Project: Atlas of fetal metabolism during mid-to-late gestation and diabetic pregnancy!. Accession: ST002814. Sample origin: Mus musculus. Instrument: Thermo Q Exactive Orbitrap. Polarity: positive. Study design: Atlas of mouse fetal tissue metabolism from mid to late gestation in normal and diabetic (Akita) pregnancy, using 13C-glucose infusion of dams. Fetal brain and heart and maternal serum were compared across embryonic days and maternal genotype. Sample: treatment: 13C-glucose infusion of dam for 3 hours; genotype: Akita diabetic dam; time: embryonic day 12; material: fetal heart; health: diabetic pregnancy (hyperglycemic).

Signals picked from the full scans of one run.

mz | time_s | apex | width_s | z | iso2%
158.9216 | 674 | 1.1e4 | 100 | - | -
296.2572 | 674 | 8.4e3 | 132 | - | -
340.0278 | 674 | 8.1e3 | 86 | - | -
253.0961 | 674 | 7.7e3 | 14 | - | -
173.1644 | 674 | 7.4e3 | 79 | - | -
235.0511 | 674 | 7.1e3 | 14 | - | -
106.9716 | 674 | 7.1e3 | 93 | - | -
231.1428 | 674 | 6.1e3 | 93 | - | -
336.1919 | 674 | 6.0e3 | 51 | - | -
206.1388 | 674 | 5.7e3 | 93 | - | -
161.9983 | 674 | 5.6e3 | 32 | - | -
246.2421 | 674 | 5.5e3 | 55 | - | -
110.0601 | 674 | 5.4e3 | 38 | - | -
212.0626 | 678 | 5.8e4 | 14 | - | -
296.0503 | 678 | 1.3e4 | 93 | - | -
133.1019 | 678 | 1.3e4 | 24 | - | -
356.0047 | 678 | 1.0e4 | 93 | - | -
340.0400 | 678 | 8.4e3 | 86 | - | -
227.1383 | 678 | 6.1e3 | 44 | - | -
306.1801 | 678 | 5.8e3 | 62 | - | -
226.9036 | 678 | 5.6e3 | 72 | - | -
164.9296 | 681 | 4.9e4 | 100 | - | -
234.9173 | 681 | 8.6e3 | 86 | - | -
124.0408 | 681 | 7.1e3 | 20 | - | -
103.1232 | 681 | 6.6e3 | 28 | - | -
342.1686 | 681 | 5.4e3 | 59 | - | -
100.1123 | 685 | 1.9e5 | 45 | 1 | -
144.9271 | 685 | 3.0e4 | 100 | - | -
203.0060 | 685 | 2.0e4 | 110 | - | -
220.9244 | 685 | 1.5e4 | 96 | - | -
212.1225 | 685 | 1.2e4 | 20 | - | -
184.9196 | 685 | 8.9e3 | 90 | - | -
179.0099 | 685 | 6.9e3 | 110 | - | -
244.9019 | 685 | 5.0e3 | 48 | - | -
185.1281 | 688 | 1.4e5 | 27 | 2 | -
212.0147 | 688 | 2.2e4 | 17 | - | -
239.9315 | 688 | 1.5e4 | 96 | - | -
201.9724 | 688 | 1.2e4 | 96 | - | -
180.9036 | 688 | 8.5e3 | 97 | - | -
376.0163 | 688 | 7.0e3 | 80 | - | -
